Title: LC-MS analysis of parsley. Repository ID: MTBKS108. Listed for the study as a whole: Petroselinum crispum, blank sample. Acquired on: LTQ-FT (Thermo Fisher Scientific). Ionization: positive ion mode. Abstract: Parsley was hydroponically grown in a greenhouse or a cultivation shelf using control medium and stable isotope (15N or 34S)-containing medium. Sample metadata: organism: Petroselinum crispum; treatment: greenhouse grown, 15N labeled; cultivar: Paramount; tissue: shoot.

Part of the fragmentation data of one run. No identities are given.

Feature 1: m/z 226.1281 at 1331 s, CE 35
# m/e,RA
163.0851,7
208.2121,61
208.9165,100

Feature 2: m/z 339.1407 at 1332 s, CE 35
# m/e,RA
127.0506,4
130.9691,100
132.9808,23
165.0648,4
176.9872,53
189.0836,7
191.0394,29
207.1981,34
209.0355,12
235.2466,7
253.0205,5
276.9874,4
292.1796,8
292.9966,77
294.8867,5
297.0932,16
303.2068,5
310.7467,7
311.3655,9
320.3669,9
321.0746,53
324.0026,6

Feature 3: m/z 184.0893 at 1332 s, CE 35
# m/e,RA
129.9497,4
137.9433,18
142.1637,5
142.9762,6
147.9855,21
166.0308,100

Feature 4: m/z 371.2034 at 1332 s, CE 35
# m/e,RA
133.0357,100
177.0778,17
209.0240,9
221.1462,11
265.2177,8
283.2317,15
309.2655,6
325.3560,5
327.1745,11
352.9456,25

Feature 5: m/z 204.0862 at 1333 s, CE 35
# m/e,RA
59.8947,74
84.0617,7
85.0005,20
95.9121,19
96.9653,5
98.9421,4
113.9617,60
125.9164,67
126.9800,12
137.9706,24
143.9542,30
145.0079,59
147.1616,4
149.9005,6
156.0358,33
157.9785,6
162.1285,17
163.0077,63
167.9471,100
180.8699,11
186.0495,67
187.0537,36

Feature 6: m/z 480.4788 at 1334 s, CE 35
# m/e,RA
159.9669,39
165.8006,24
181.9462,13
182.9172,14
184.1116,36
219.1534,14
273.0986,11
293.0107,19
303.0784,35
308.0589,21
310.0976,77
349.8729,54
351.1538,23
376.0791,23
378.2157,26
394.0420,16
403.7372,30
434.2302,25
438.0258,22
444.1651,15
461.9228,100
463.3711,19

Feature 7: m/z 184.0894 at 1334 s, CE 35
# m/e,RA
129.9692,5
138.0579,14
142.9806,7
147.9596,19
165.9340,100

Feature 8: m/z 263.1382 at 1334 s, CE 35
# m/e,RA
87.0002,7
130.8472,9
133.0612,20
149.0337,8
165.0378,7
177.0525,8
183.0510,7
205.1238,6
217.0181,68
218.9483,7
226.9347,6
234.9970,28
244.9101,100
245.7563,4

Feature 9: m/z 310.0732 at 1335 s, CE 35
# m/e,RA
130.0980,6
130.9478,97
163.0709,4
179.9812,19
181.0020,13
193.1547,8
233.0479,4
234.1930,5
244.9488,30
263.0493,5
264.0337,8
272.0106,41
278.0119,61
291.2877,7
292.1323,11
300.9731,100
301.6926,9

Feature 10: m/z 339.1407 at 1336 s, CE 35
# m/e,RA
130.9343,100
132.9397,4
163.0284,6
177.0535,28
189.0405,4
191.0501,20
207.1060,18
208.8807,14
267.3083,5
292.3504,16
293.0626,45
311.0005,9
321.1722,23

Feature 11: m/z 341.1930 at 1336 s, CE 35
# m/e,RA
133.0416,72
163.9843,5
167.0226,6
177.0656,5
178.9469,17
192.9408,7
197.2235,5
201.0403,5
208.9758,5
211.1248,7
237.0139,7
238.9629,6
280.8874,6
283.1987,19
285.3510,5
295.0191,24
311.1508,7
312.3326,20
313.1177,9
323.1969,100
324.1355,14
326.0668,8

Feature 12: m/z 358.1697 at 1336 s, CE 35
# m/e,RA
106.0071,61
132.0596,5
148.0292,11
161.0075,12
178.0995,84
196.0729,100
205.1455,7
213.1025,16
229.2404,17
241.1680,6
275.9805,13
282.1681,15
295.8552,19
298.2939,15
313.2038,19
315.0901,7
316.1085,8
316.9624,10
321.9196,11
329.3842,8
341.1560,59
341.8569,8

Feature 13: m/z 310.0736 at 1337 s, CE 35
# m/e,RA
130.8915,100
163.0316,6
179.9334,16
181.0481,6
193.0632,4
244.9447,36
263.9624,5
272.0396,34
277.9732,46
291.0822,5
292.1247,8
300.9842,93
301.7079,5

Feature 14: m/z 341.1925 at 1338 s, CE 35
# m/e,RA
133.0217,100
177.1219,8
179.0035,10
209.1209,13
210.9600,9
218.7959,7
236.9198,25
239.2183,5
253.1741,6
267.2431,7
268.2780,4
280.7065,16
283.1591,25
294.9373,19
296.3356,10
299.3289,6
313.1738,12
318.0357,5
322.3259,13
323.0892,52
324.0543,7
325.9693,5

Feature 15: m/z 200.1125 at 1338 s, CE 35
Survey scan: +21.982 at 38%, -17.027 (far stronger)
# m/e,RA
69.0466,6
82.0376,7
93.9352,5
97.9547,8
102.1190,5
108.0052,4
111.0217,6
121.9611,6
125.8667,8
135.0078,4
139.1379,8
139.8288,5
153.8991,14
158.9814,41
164.0759,4
181.9289,31
183.0367,100
191.0715,5

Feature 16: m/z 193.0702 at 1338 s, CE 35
# m/e,RA
116.8715,4
119.0011,5
128.9860,7
133.0271,4
146.9328,100
156.8556,45
165.0924,10
175.0392,69

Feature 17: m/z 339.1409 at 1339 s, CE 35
# m/e,RA
131.0599,100
133.0560,10
177.0560,15
191.0928,30
207.1889,13
208.9989,16
235.1178,4
263.0862,7
292.7889,57
295.2068,6
296.9248,4
303.1996,5
321.0775,22

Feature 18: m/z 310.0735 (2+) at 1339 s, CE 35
# m/e,RA
129.9382,4
130.9569,94
179.9283,10
181.0627,7
193.0813,4
244.9063,35
262.9826,7
263.9800,4
271.9638,37
277.9765,42
292.1582,5
301.0585,100
358.0893,17
359.0892,91
360.1080,5
384.9989,7
413.1897,13
488.2563,18
489.1076,61
490.1381,5
542.4863,7
543.2343,13

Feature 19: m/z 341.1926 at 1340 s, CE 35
# m/e,RA
133.0093,100
147.1588,5
179.0568,9
193.1655,11
208.8918,9
219.0605,7
235.9398,7
236.9306,17
271.1094,4
283.1091,17
295.0438,11
296.2675,8
297.2180,21
323.0764,68
326.2394,6
332.2852,8

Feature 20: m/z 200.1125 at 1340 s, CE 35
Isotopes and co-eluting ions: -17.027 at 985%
# m/e,RA
83.1028,7
84.0258,12
86.0935,5
87.0481,6
96.0718,13
100.0679,7
101.9634,12
107.0409,6
112.0444,5
122.0173,7
137.9077,5
154.0821,6
157.1518,9
158.1850,11
158.9401,37
164.1370,6
171.0680,9
171.9612,10
179.1327,6
182.0070,83
183.0195,100
191.1650,8

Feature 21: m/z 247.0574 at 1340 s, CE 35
# m/e,RA
115.0008,4
118.8521,4
159.0159,13
170.8547,8
172.9725,6
187.1589,8
201.1692,18
204.9888,16
211.1920,5
217.2311,4
219.0440,9
228.9756,100
232.1355,10

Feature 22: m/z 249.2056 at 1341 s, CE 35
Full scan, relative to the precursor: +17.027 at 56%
# m/e,RA
100.8705,8
114.9704,36
116.9281,17
134.9623,7
173.0057,100
174.9818,10
203.0003,7
231.0087,48

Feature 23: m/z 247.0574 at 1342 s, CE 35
# m/e,RA
118.9763,5
120.9352,7
159.0359,8
182.9611,5
186.9861,5
201.0563,23
205.1803,9
219.1781,7
227.9040,4
229.1404,100
232.0892,16

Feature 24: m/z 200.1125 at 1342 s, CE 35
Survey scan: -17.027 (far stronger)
# m/e,RA
67.9699,6
84.0530,13
97.0830,5
100.1011,6
101.9576,7
107.0856,9
111.0740,8
112.1056,25
122.0578,6
130.0668,6
137.9095,10
153.9847,22
158.9241,65
164.0713,13
181.9150,51
182.9734,100

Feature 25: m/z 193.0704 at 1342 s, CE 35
# m/e,RA
128.9414,9
137.0225,4
146.9133,100
151.0299,7
156.9067,41
163.1638,6
164.8809,21
174.8504,65

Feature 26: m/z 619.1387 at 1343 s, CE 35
# m/e,RA
359.0605,73
413.0799,4
489.2018,100
543.2714,4
601.2346,21

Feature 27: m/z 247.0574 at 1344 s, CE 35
# m/e,RA
119.0117,6
120.9125,8
157.1590,6
159.0428,14
169.0182,4
187.1135,4
201.0749,15
205.1082,9
211.1457,5
219.0248,9
224.1580,6
229.0717,100
232.1093,12

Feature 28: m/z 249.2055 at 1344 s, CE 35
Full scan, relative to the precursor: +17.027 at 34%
# m/e,RA
101.0567,7
114.8389,29
117.0055,11
134.9718,4
172.9987,100
191.0080,5
203.1219,5
221.1897,5
231.0413,35

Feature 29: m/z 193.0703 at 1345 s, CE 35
# m/e,RA
116.9789,7
119.0199,5
120.9346,4
133.0281,5
134.9075,6
138.8709,4
146.9795,100
148.0567,4
148.9331,11
156.8833,50
163.1043,6
164.8742,32
174.9427,89

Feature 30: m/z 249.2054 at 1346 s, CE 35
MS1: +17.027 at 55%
# m/e,RA
101.0005,9
114.9288,39
116.9337,13
134.9800,8
173.1376,100
174.8934,16
203.0649,8
204.9845,5
221.0824,5
231.0800,50

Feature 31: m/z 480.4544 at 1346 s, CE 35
# m/e,RA
164.0688,8
181.9539,4
236.0803,7
255.9644,8
283.3008,10
298.9265,4
304.2219,17
310.0603,100
348.9112,5
350.2504,4
358.9665,14
366.0350,12
388.1326,6
420.9907,14
433.8902,5
461.9928,27
463.3131,5

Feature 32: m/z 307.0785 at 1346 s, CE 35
# m/e,RA
133.0908,8
138.8732,5
144.8993,9
148.9631,4
185.0194,5
200.9253,7
205.0767,9
208.7818,16
219.0611,5
242.8264,11
247.0766,6
248.2520,4
253.1193,4
261.0313,70
263.3167,7
271.1477,10
277.0026,8
278.2285,6
279.1124,5
289.0494,100

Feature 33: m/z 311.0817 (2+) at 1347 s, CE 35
# m/e,RA
130.9544,32
162.9329,25
167.1190,4
170.9844,9
180.9271,100
189.0442,9
235.0598,20
245.3267,10
272.4763,8
278.5026,16
293.1363,15
301.4960,27
302.1366,11
359.0475,15
360.0851,15
361.1306,9
489.2850,9
490.1330,9
491.1890,7

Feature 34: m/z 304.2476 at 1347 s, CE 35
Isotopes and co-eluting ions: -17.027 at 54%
# m/e,RA
140.1462,9
141.1510,12
142.0521,11
183.1439,13
189.0438,11
191.1014,21
199.1544,77
206.1885,13
215.0395,15
230.0984,16
244.1213,10
245.0947,11
245.9782,11
247.0368,11
258.0700,100
258.9999,22
260.1586,15
262.8440,24
275.7663,21
281.0622,26
285.2407,12
294.7273,17

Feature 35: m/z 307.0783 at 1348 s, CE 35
# m/e,RA
131.1156,6
144.9574,5
162.8926,9
172.9484,7
177.1290,5
200.8819,5
214.9199,6
217.1626,6
218.9352,7
243.0580,8
248.9344,5
253.0427,11
260.9680,92
263.2601,5
271.1175,22
279.0812,9
288.3334,23
289.1790,100

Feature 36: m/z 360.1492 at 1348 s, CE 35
# m/e,RA
106.0172,7
132.0103,9
133.8216,8
149.9526,15
162.1164,7
179.0189,31
180.0174,75
197.0739,20
198.1439,100
200.1032,7
243.1597,6
255.2864,13
257.8909,13
289.1120,6
306.7782,11
313.3596,7
314.1763,8
315.2559,14
319.2791,8
322.7173,8
325.1024,28
343.3519,9

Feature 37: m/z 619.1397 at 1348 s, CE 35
# m/e,RA
359.1449,81
413.0992,4
471.1475,5
489.1980,100
543.1119,5
601.1349,21

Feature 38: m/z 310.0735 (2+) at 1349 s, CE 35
# m/e,RA
130.9312,31
132.0272,5
163.0092,23
171.1307,8
180.9573,100
189.1703,10
235.0353,16
245.2238,9
272.3475,9
278.3784,15
279.0999,7
292.9923,16
301.4200,29
302.0962,9
359.0959,18
360.0788,10
361.1799,8
489.1461,12
490.1508,15
491.0782,6

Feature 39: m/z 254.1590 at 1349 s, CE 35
# m/e,RA
149.9293,4
151.0069,15
152.1033,17
184.0542,5
208.2127,6
209.0212,12
212.0655,8
218.1528,12
218.8404,27
226.2113,5
231.0449,6
236.0192,100
237.0124,45

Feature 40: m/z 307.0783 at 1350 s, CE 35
# m/e,RA
130.9176,4
145.0208,8
175.2015,5
185.0396,5
200.9026,9
208.8691,19
214.9391,4
218.8326,8
237.0815,5
242.9756,5
246.9263,4
252.9862,8
261.0101,97
262.1169,6
263.0974,8
271.2190,12
277.1270,6
279.2538,6
288.1259,14
289.1424,100

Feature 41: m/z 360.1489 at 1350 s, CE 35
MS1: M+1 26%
# m/e,RA
107.0988,5
150.1115,4
179.1288,17
180.0825,14
197.2117,18
198.1475,27
272.1122,5
295.7365,6
296.8539,5
302.1149,6
324.8527,24
341.3705,100
350.8216,5

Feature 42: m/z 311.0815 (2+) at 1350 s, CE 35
# m/e,RA
130.9271,28
131.9815,5
162.9985,27
171.1000,7
180.9474,100
188.9912,9
235.0294,15
245.3251,5
272.4759,9
273.0786,4
278.4468,10
279.0821,4
293.2209,12
301.7443,31
359.0375,15
360.1245,9
361.1273,9
489.0993,10
490.1181,12
491.2478,6

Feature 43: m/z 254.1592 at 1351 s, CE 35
# m/e,RA
131.1598,13
134.9365,8
147.8289,5
150.0760,13
151.1626,7
151.9233,5
166.1592,8
168.8541,7
172.1386,4
196.9493,6
198.1644,6
207.1707,7
209.0039,13
211.8600,6
212.9749,9
218.8044,57
226.1488,32
236.2914,100
237.0372,53
239.8017,4

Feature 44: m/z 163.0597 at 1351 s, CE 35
# m/e,RA
86.9899,5
104.9804,7
106.9897,12
116.9408,33
121.0289,18
126.9746,5
134.9292,11
144.9939,100

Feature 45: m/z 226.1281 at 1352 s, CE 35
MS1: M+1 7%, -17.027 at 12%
# m/e,RA
162.8168,10
208.1673,19
208.7992,100

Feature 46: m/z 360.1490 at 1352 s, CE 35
# m/e,RA
127.1200,8
149.9602,24
152.9908,5
162.0004,6
179.1936,41
180.1674,58
196.9409,36
198.1249,100
215.9081,4
254.1186,14
258.1642,11
268.0739,6
288.7113,25
296.0323,14
313.7628,14
315.3458,4
324.7944,41
337.1535,7
343.1059,30
351.2132,16

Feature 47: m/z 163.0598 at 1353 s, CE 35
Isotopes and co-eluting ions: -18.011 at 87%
# m/e,RA
102.9631,5
105.0337,6
106.8715,9
116.9002,39
120.9512,18
127.0258,5
134.9037,13
144.9769,100

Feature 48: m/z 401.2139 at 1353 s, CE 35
# m/e,RA
133.0223,100
268.8906,8
382.8440,7

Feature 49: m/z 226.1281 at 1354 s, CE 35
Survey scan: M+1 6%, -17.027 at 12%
# m/e,RA
162.9403,9
208.7816,100

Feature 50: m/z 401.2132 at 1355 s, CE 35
# m/e,RA
133.0849,100
215.2105,4
268.8752,10
383.0936,7

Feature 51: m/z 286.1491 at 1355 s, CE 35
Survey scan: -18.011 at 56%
# m/e,RA
85.0656,5
106.8654,10
123.8510,8
139.0992,8
155.0011,24
174.8127,8
186.9072,7
197.0815,15
198.1463,5
199.2001,6
210.9973,7
215.2297,5
218.9063,6
225.1138,21
227.0635,7
243.2283,45
244.1187,14
245.1851,7
258.8793,10
269.2369,100
270.0615,5
271.0210,41

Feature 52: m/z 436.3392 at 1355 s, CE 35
# m/e,RA
278.7530,4
332.1226,13
375.8244,6
390.3481,24
391.0528,100
419.2401,5

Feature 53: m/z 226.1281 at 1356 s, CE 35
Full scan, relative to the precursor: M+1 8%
# m/e,RA
162.8376,10
208.1447,16
208.8245,100

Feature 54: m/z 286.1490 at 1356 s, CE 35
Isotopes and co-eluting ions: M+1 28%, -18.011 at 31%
# m/e,RA
107.0172,12
153.9629,8
155.0537,4
171.0291,5
211.1696,5
224.0997,5
224.9691,5
240.2100,6
243.1520,9
244.1359,5
258.2592,6
268.2623,70
268.9544,100
271.1181,17

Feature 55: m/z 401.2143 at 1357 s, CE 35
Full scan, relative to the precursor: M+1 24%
# m/e,RA
132.9546,100
268.7869,10

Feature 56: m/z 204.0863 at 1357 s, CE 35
# m/e,RA
59.9474,56
84.0318,6
84.9883,11
95.9158,19
96.9483,5
114.0386,66
125.9556,56
126.9851,6
138.0152,19
144.0279,30
145.0332,54
147.0595,5
155.9779,21
162.2087,18
162.9429,67
168.0466,100
181.0209,12
186.0226,69
187.0503,26

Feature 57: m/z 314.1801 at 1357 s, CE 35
# m/e,RA
106.9532,72
129.1687,5
135.0367,12
183.1259,8
184.1034,11
209.8019,16
224.9169,6
243.2733,8
249.9925,6
250.8651,6
254.1975,7
255.0853,8
256.2763,5
261.1223,7
268.7658,98
271.0995,17
278.8275,81
283.2199,5
286.3553,94
295.1769,12
295.8826,100
300.0441,24

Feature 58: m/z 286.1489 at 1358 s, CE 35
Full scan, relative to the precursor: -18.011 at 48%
# m/e,RA
107.0224,19
154.0847,7
155.1150,9
187.2406,4
197.1884,6
225.1094,6
268.0984,53
268.9449,100

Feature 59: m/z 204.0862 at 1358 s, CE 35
# m/e,RA
83.9664,9
84.9462,23
114.0155,73
126.0371,63
127.0359,14
137.9904,21
143.9445,34
144.9042,56
148.0520,4
156.0337,32
162.2071,20
163.0910,50
168.0033,100
176.0714,7
180.9510,23
185.9594,62
187.0988,23

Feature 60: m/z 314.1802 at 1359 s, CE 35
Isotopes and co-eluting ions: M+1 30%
# m/e,RA
107.0236,28
134.9456,10
184.1637,5
210.1422,4
268.2450,7
269.0189,37
270.9293,7
278.7661,25
285.2382,6
296.2287,100
296.9790,16
300.1689,5
